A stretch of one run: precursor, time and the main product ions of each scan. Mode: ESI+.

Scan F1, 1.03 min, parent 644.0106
mz | height
285.996 | 9
293.950 | 7
328.671 | 4
380.847 | 8
446.877 | 6
473.773 | 12
517.988 | 11
520.651 | 4
536.638 | 6
562.015 | 11
582.038 | 10
584.044 | 8
596.016 | 8
602.024 | 19
602.082 | 5
603.017 | 8
603.064 | 8
606.589 | 4
619.993 | 4
621.964 | 11
644.017 | 100

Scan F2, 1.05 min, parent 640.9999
mz | height
185.036 | 39
274.935 | 16
299.360 | 23
322.051 | 17
415.057 | 22
422.832 | 21
432.980 | 31
455.094 | 35
460.988 | 29
505.872 | 16
505.929 | 24
519.008 | 29
538.033 | 25
540.774 | 14
547.745 | 31
562.107 | 22
581.974 | 19
582.055 | 48
588.020 | 17
602.022 | 100
602.079 | 17
631.003 | 14
635.746 | 18

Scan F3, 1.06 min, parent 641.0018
mz | height
225.960 | 12
254.979 | 10
271.923 | 12
488.671 | 9
504.123 | 9
533.473 | 10
543.980 | 9
561.986 | 15
582.021 | 8
594.100 | 5
601.102 | 10
601.937 | 12
602.021 | 100
603.033 | 10
604.206 | 6
605.562 | 7
606.606 | 8
622.018 | 14
622.082 | 6
623.965 | 12
641.001 | 14

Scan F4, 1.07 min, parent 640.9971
mz | height
398.753 | 33
410.127 | 15
411.188 | 15
411.974 | 28
454.703 | 13
492.992 | 22
517.984 | 32
518.016 | 34
538.014 | 41
541.022 | 37
547.397 | 21
562.058 | 28
563.990 | 22
581.998 | 32
601.999 | 74
602.035 | 100
602.124 | 22
602.961 | 44
603.041 | 17
609.792 | 22

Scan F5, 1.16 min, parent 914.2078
mz | height
181.109 | 20
220.940 | 14
259.077 | 10
291.108 | 10
293.130 | 25
293.166 | 100
294.170 | 26
296.263 | 11
465.902 | 6
466.367 | 10
530.831 | 5
568.517 | 11
592.525 | 4
602.028 | 6
637.719 | 6
643.953 | 25
644.014 | 24
644.035 | 30
644.934 | 7
645.981 | 5
684.574 | 8
695.993 | 8
706.565 | 7
730.012 | 8
778.271 | 8
806.807 | 14
822.421 | 6
836.471 | 6

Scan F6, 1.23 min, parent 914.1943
mz | height
162.069 | 10
226.860 | 5
226.936 | 11
252.933 | 12
256.922 | 4
288.911 | 6
291.155 | 17
292.797 | 7
293.039 | 4
293.126 | 10
293.183 | 100
293.901 | 8
294.184 | 63
295.162 | 6
296.144 | 8
364.028 | 8
475.172 | 8
482.955 | 4
531.768 | 6
541.100 | 8
584.756 | 6
644.000 | 13
644.046 | 13
645.026 | 4
646.050 | 4
659.666 | 4
695.947 | 6
808.858 | 8

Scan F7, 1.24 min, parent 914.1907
mz | height
230.872 | 11
252.966 | 8
289.141 | 4
291.159 | 11
293.157 | 64
293.177 | 100
293.302 | 9
294.176 | 13
295.164 | 9
296.960 | 9
500.882 | 8
519.069 | 7
590.809 | 10
622.030 | 18
643.992 | 36
645.040 | 13
646.816 | 5
660.014 | 9
665.729 | 8
680.201 | 8
696.619 | 9
698.007 | 9
889.831 | 7
906.713 | 8

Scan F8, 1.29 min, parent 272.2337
mz | height
98.108 | 8
100.108 | 57
101.111 | 7
139.083 | 6
142.047 | 9
184.008 | 5
195.136 | 7
209.153 | 27
210.164 | 9
211.172 | 8
223.031 | 4
227.115 | 10
227.145 | 20
227.170 | 100
228.139 | 7
228.172 | 7
229.170 | 7
230.943 | 7

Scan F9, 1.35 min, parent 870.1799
mz | height
156.946 | 9
192.839 | 10
249.166 | 100
250.146 | 27
250.182 | 17
423.064 | 8
440.819 | 9
496.183 | 8
548.978 | 9
560.682 | 11
644.048 | 13
664.115 | 12
695.977 | 10
713.394 | 15
713.988 | 10
749.682 | 9
754.528 | 17
765.873 | 6
793.894 | 10

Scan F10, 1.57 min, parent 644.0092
mz | height
149.951 | 14
185.967 | 9
211.971 | 20
240.026 | 10
274.937 | 14
309.209 | 10
310.329 | 7
310.795 | 15
311.356 | 7
328.926 | 6
340.790 | 9
352.791 | 12
353.954 | 8
381.815 | 10
384.996 | 7
391.954 | 10
437.114 | 7
477.984 | 14
479.999 | 7
488.967 | 16
493.941 | 12
494.963 | 11
518.019 | 8
518.999 | 12
529.965 | 13
538.014 | 8
540.198 | 7
562.012 | 10
579.956 | 13
582.014 | 15
602.035 | 51
603.045 | 6
637.947 | 7
637.985 | 11
641.978 | 10
644.018 | 100

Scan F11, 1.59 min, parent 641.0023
mz | height
298.967 | 10
314.052 | 5
394.033 | 14
492.046 | 7
500.550 | 8
520.032 | 8
535.920 | 10
539.999 | 9
540.039 | 13
561.193 | 10
581.986 | 7
582.026 | 9
598.113 | 13
601.966 | 12
602.023 | 100
602.950 | 7
603.072 | 9
604.043 | 7
620.998 | 10
637.945 | 14
638.985 | 8
639.318 | 12

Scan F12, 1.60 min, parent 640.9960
mz | height
178.822 | 6
210.930 | 20
228.875 | 14
319.968 | 10
321.035 | 10
344.897 | 13
391.289 | 15
414.973 | 13
453.185 | 9
455.975 | 5
460.824 | 10
480.826 | 14
504.789 | 16
519.968 | 6
521.077 | 13
538.035 | 15
541.194 | 12
581.903 | 14
581.985 | 10
583.015 | 10
601.647 | 8
602.037 | 100
602.896 | 8
603.017 | 15
604.026 | 9
619.976 | 9
637.966 | 6

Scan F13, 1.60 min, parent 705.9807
mz | height
214.908 | 7
248.891 | 8
380.023 | 5
433.073 | 10
451.370 | 4
481.894 | 7
518.328 | 7
533.902 | 7
559.322 | 10
579.205 | 8
601.872 | 6
601.958 | 11
602.020 | 28
602.991 | 8
603.025 | 5
614.010 | 5
621.943 | 8
622.020 | 13
627.976 | 9
638.896 | 10
639.936 | 13
643.793 | 4
644.014 | 59
645.002 | 16
645.057 | 6
646.023 | 9
665.962 | 9
669.906 | 5
678.986 | 6
685.915 | 8
690.073 | 11
697.988 | 10
705.979 | 100

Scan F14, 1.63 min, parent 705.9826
mz | height
186.020 | 29
248.984 | 43
272.988 | 21
300.009 | 25
392.904 | 28
400.862 | 23
455.974 | 28
538.032 | 32
539.993 | 24
549.633 | 24
555.846 | 38
555.975 | 23
562.044 | 40
582.006 | 23
582.054 | 20
583.022 | 41
587.144 | 29
601.975 | 72
602.013 | 100
602.183 | 35
603.054 | 24
622.002 | 28
630.842 | 29
639.923 | 25
643.992 | 78
644.028 | 65
644.070 | 58
645.010 | 33
645.042 | 42
645.090 | 22
646.032 | 35
665.879 | 22
665.929 | 32
685.951 | 33
685.999 | 55
691.095 | 24

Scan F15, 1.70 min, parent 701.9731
mz | height
231.133 | 11
427.706 | 8
564.746 | 5
582.004 | 7
586.630 | 6
596.108 | 5
601.990 | 6
637.812 | 7
644.009 | 100
645.001 | 14
665.990 | 6
678.004 | 4

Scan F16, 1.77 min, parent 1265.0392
mz | height
101.873 | 15
224.049 | 10
415.744 | 10
424.894 | 8
448.829 | 7
552.778 | 9
564.610 | 6
594.979 | 14
596.089 | 14
643.882 | 6
644.006 | 85
644.032 | 100
644.984 | 17
645.060 | 12
645.097 | 20
646.043 | 10
742.424 | 7
846.376 | 16
888.587 | 5
892.855 | 8
1000.979 | 5
1066.546 | 13
1078.999 | 12
1147.115 | 9
1222.221 | 11

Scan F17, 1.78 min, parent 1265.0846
mz | height
176.062 | 9
252.950 | 14
402.835 | 13
538.755 | 10
594.089 | 9
612.077 | 11
622.920 | 11
642.958 | 9
644.006 | 100
644.102 | 6
645.051 | 11
766.667 | 6
823.324 | 10
1067.927 | 8
1093.128 | 5
1172.422 | 6
1222.586 | 11

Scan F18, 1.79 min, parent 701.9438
mz | height
299.987 | 8
304.918 | 13
370.957 | 8
453.183 | 9
531.296 | 12
575.960 | 7
580.179 | 7
587.898 | 12
597.956 | 7
601.996 | 19
602.033 | 15
619.917 | 5
639.908 | 10
639.947 | 10
644.009 | 100
658.013 | 12

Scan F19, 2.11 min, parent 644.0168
mz | height
186.964 | 16
189.015 | 20
236.995 | 14
266.087 | 15
274.934 | 11
288.938 | 15
332.927 | 20
453.982 | 16
455.885 | 9
455.991 | 10
459.985 | 19
461.019 | 19
461.977 | 11
504.936 | 11
518.004 | 30
539.028 | 12
539.933 | 9
563.036 | 14
582.014 | 26
597.912 | 10
599.978 | 10
602.034 | 100
602.084 | 40
603.019 | 9
604.089 | 12
637.933 | 14
639.933 | 20
639.977 | 9

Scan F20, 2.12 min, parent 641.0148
mz | height
264.000 | 11
373.977 | 12
393.976 | 10
414.939 | 16
472.921 | 7
487.935 | 15
490.878 | 13
500.663 | 9
517.956 | 6
520.013 | 8
538.003 | 11
539.954 | 14
540.019 | 10
582.008 | 19
582.040 | 22
582.092 | 17
593.159 | 11
602.026 | 100
603.000 | 11
603.027 | 10
606.566 | 11
617.934 | 17
622.035 | 9

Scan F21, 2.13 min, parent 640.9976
mz | height
368.961 | 7
398.816 | 6
406.211 | 4
454.978 | 7
458.023 | 11
460.785 | 5
466.740 | 10
472.885 | 8
478.982 | 9
487.771 | 7
519.015 | 7
526.822 | 6
538.011 | 13
540.032 | 10
558.007 | 11
561.996 | 14
581.179 | 10
582.008 | 17
582.124 | 7
584.699 | 9
599.711 | 8
601.948 | 17
602.026 | 100
603.034 | 27
624.010 | 4
630.984 | 9

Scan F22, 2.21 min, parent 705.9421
mz | height
354.844 | 7
398.696 | 12
498.126 | 11
520.693 | 8
526.164 | 6
601.971 | 11
602.027 | 25
602.848 | 9
603.015 | 5
603.079 | 6
604.752 | 9
622.050 | 11
640.015 | 5
641.717 | 5
643.980 | 100
644.028 | 54
645.040 | 21
645.944 | 14
654.014 | 12
659.911 | 5
662.799 | 6
667.000 | 9
678.014 | 9
685.746 | 10
705.946 | 40

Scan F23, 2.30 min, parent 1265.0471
mz | height
485.991 | 13
524.694 | 7
542.851 | 15
583.992 | 7
622.040 | 14
641.386 | 5
642.117 | 10
643.055 | 5
644.002 | 100
644.839 | 10
645.020 | 14
645.998 | 13
646.730 | 8
834.929 | 6
851.940 | 10
1032.903 | 9
1078.990 | 8
1102.765 | 12
1129.141 | 16
1138.605 | 17
1161.531 | 8
1262.863 | 7

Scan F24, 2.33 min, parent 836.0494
mz | height
140.089 | 3
144.997 | 8
181.046 | 9
215.025 | 100
215.062 | 19
215.114 | 9
216.013 | 8
217.013 | 13
218.038 | 8
250.966 | 9
268.940 | 6
369.094 | 3
371.098 | 7
374.946 | 3
408.461 | 9
420.853 | 4
502.718 | 7
505.749 | 5
507.512 | 3
507.813 | 5
520.875 | 3
584.918 | 7
595.341 | 6
616.691 | 5
621.992 | 5
622.110 | 6
644.964 | 3
696.060 | 5
697.927 | 3
735.361 | 4

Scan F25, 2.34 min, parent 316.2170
mz | height
97.044 | 12
102.095 | 100
115.945 | 17
123.117 | 15
128.110 | 15
135.063 | 17
151.080 | 6
172.044 | 22
177.978 | 15
186.919 | 14
189.841 | 9
197.081 | 6
205.103 | 20
257.120 | 19
261.039 | 13
282.119 | 13
316.222 | 31

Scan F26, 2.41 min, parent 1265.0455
mz | height
218.955 | 6
345.162 | 8
367.112 | 12
519.786 | 8
568.963 | 8
578.759 | 14
586.920 | 14
603.904 | 12
607.025 | 9
623.094 | 28
641.147 | 14
643.866 | 16
644.018 | 100
644.954 | 10
645.032 | 22
645.067 | 13
645.879 | 7
646.029 | 8
813.372 | 14
814.349 | 19
853.754 | 5
911.419 | 6
944.005 | 8
948.738 | 10
961.302 | 7
1041.334 | 14
1044.777 | 14
1108.607 | 9
1120.713 | 11
1124.907 | 14

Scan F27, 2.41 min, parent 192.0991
mz | height
105.063 | 9
106.070 | 10
107.052 | 8
107.074 | 52
108.079 | 22
109.072 | 9
109.092 | 10
119.097 | 9
131.094 | 11
133.104 | 9
134.065 | 20
135.036 | 8
135.071 | 33
148.042 | 12
148.096 | 4
149.091 | 54
150.067 | 17
150.093 | 100
150.174 | 8
151.098 | 10
151.122 | 5
152.064 | 8
158.964 | 4
160.090 | 13
163.053 | 11
164.072 | 18
174.090 | 14
181.074 | 22
190.113 | 8

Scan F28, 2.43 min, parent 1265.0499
mz | height
244.062 | 11
260.034 | 12
289.141 | 5
465.760 | 9
470.697 | 10
528.763 | 9
528.876 | 7
553.325 | 5
554.895 | 4
563.726 | 15
608.928 | 8
622.071 | 5
644.019 | 100
644.178 | 7
645.034 | 17
646.994 | 6
659.047 | 5
692.169 | 9
740.911 | 5
750.430 | 9
792.778 | 8
919.685 | 8
933.925 | 7
1008.833 | 7
1075.730 | 9
1114.749 | 5
1115.657 | 5
1142.974 | 10
1231.736 | 5

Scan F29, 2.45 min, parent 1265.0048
mz | height
530.722 | 8
587.058 | 9
589.430 | 20
599.556 | 9
626.647 | 9
644.009 | 100
644.128 | 8
644.937 | 15
644.992 | 10
645.040 | 20
646.175 | 7
646.952 | 8
647.898 | 5
765.823 | 5
802.159 | 11
831.710 | 13
874.999 | 9
903.003 | 6
935.126 | 6
976.091 | 8
979.083 | 6
996.629 | 8
1025.233 | 9
1130.621 | 8
1147.879 | 11

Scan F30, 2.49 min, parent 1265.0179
mz | height
120.989 | 9
324.913 | 5
343.178 | 6
402.791 | 14
548.639 | 5
602.194 | 5
621.994 | 9
627.843 | 14
643.953 | 23
644.009 | 100
644.130 | 8
662.925 | 13
695.209 | 9
708.259 | 8
787.873 | 13
835.395 | 5
850.502 | 5
862.702 | 10
966.586 | 10
1022.173 | 11
1063.928 | 9
1124.029 | 9
1128.117 | 8
1164.720 | 8

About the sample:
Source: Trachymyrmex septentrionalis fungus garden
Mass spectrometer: maXis
Extract: DCM:MeOH 2:1
Material: fungus garden
Method: C18 UHPLC, maXis Q-TOF ESI
Data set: 20180213 NSF FGA metadata MassIVE
Keywords: Fungus-growing Ants, Trachymyrmex septentrionalis
